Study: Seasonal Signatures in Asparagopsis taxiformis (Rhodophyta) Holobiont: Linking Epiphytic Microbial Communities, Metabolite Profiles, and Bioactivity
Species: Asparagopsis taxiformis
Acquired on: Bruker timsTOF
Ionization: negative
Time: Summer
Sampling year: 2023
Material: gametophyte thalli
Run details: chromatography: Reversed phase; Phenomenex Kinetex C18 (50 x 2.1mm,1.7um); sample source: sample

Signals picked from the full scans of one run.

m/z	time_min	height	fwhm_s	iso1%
749.5413	10.94	1.5e3	40	-
657.3353	10.94	1.5e3	40	-
804.5815	10.97	2.4e3	18	-
174.8410	10.97	2.0e3	68	-
749.4621	10.97	2.0e3	16	-
170.8451	11.00	2.1e3	61	-
531.3721	11.00	1.8e3	74	-
645.5131	11.00	1.8e3	55	-
625.3978	11.00	1.6e3	51	-
123.9020	11.00	1.6e3	46	-
480.3072	11.00	1.6e3	48	-
710.4921	11.00	1.6e3	14	-
359.2627	11.00	1.1e3	13	-
833.6768	11.03	2.7e3	82	-
367.1621	11.03	2.7e3	64	-
498.2978	11.03	2.3e3	9	-
614.3585	11.03	1.7e3	16	-
774.6358	11.03	1.5e3	36	-
114.9491	11.03	1.4e3	20	-
582.3585	11.06	1.5e3	76	-
651.5198	11.06	1.2e3	20	-
735.5264	11.09	2.7e3	71	57
214.8350	11.09	2.5e3	41	-
709.4082	11.09	2.3e3	14	-
383.1747	11.09	2.2e3	92	-
477.3876	11.09	2.1e3	36	-
804.8387	11.09	2.0e3	12	-
740.6394	11.09	1.6e3	31	-
779.5713	11.09	1.4e3	35	-
463.3432	11.09	1.3e3	10	-
806.8360	11.12	2.6e3	10	-
768.8618	11.12	2.0e3	10	-
770.8595	11.12	2.0e3	12	-
240.7923	11.12	1.8e3	6	-
242.7901	11.12	1.8e3	8	-
188.9057	11.12	1.7e3	7	-
127.0014	11.15	2.2e3	83	-
725.4520	11.15	1.6e3	17	-
365.3423	11.15	1.6e3	25	-
277.1821	11.15	1.3e3	12	-
591.4622	11.15	1.1e3	12	-
680.6192	11.17	2.4e3	36	65
726.6242	11.17	2.0e3	29	-
129.0558	11.17	1.8e3	57	-
144.9648	11.20	1.9e3	219	-
232.9250	11.20	1.8e3	12	-
665.5358	11.20	1.7e3	20	-
554.4789	11.20	1.7e3	7	-
592.4339	11.20	1.2e3	10	-
677.5055	11.23	1.9e3	22	-
131.9445	11.23	1.3e3	10	-
320.9983	11.26	1.7e3	14	-
708.2504	11.29	2.0e3	9	-
294.1795	11.29	1.0e3	12	-
456.2697	11.32	2.4e3	10	-
560.2780	11.32	1.9e3	7	-
703.3006	11.32	1.6e3	8	-
363.3270	11.35	2.5e3	10	-
345.0161	11.35	2.4e3	7	-
751.4794	11.38	2.1e3	8	-
325.0100	11.40	1.6e3	12	-
351.0089	11.46	1.8e3	10	-
367.1366	11.48	2.3e3	6	-
369.1343	11.48	2.1e3	6	-
328.2857	11.48	1.9e3	6	-
733.4681	11.48	1.7e3	7	-
734.3085	11.50	1.7e3	4	-
137.0611	11.50	1.5e3	6	-
695.4281	11.51	2.4e3	13	-
841.6041	11.55	1.8e3	40	-
234.9206	11.57	1.9e3	17	-
376.8560	11.61	2.6e3	18	-
378.8518	11.61	2.4e3	16	-
174.9540	11.61	1.9e3	16	-
647.1184	11.61	1.4e3	5	-
356.8483	11.63	2.7e3	20	-
239.9117	11.65	2.4e3	18	-
382.8413	11.65	1.5e3	10	-
199.8973	11.65	1.4e3	17	-
119.9245	11.68	2.1e3	12	-
358.8443	11.68	1.5e3	9	-
322.8770	11.68	1.4e3	5	-
511.1820	11.70	2.8e3	12	-
300.8748	11.70	2.7e3	13	-
256.8470	11.70	2.7e3	14	-
298.8791	11.70	2.7e3	13	-
360.8403	11.70	2.0e3	6	-
420.9722	11.70	1.5e3	8	-
438.8182	11.70	1.5e3	9	-
380.8478	11.72	1.7e3	9	-
156.9437	11.72	1.6e3	11	-
137.8919	11.74	2.7e3	27	-
196.8693	11.74	2.1e3	18	-
384.8366	11.79	1.4e3	8	-
134.9732	11.84	1.8e3	71	-
119.9471	11.84	1.7e3	10	-
410.8226	11.88	1.2e3	9	-
288.8886	11.90	1.7e3	12	-
248.8956	11.90	1.5e3	21	-
116.9726	11.93	2.1e3	22	-
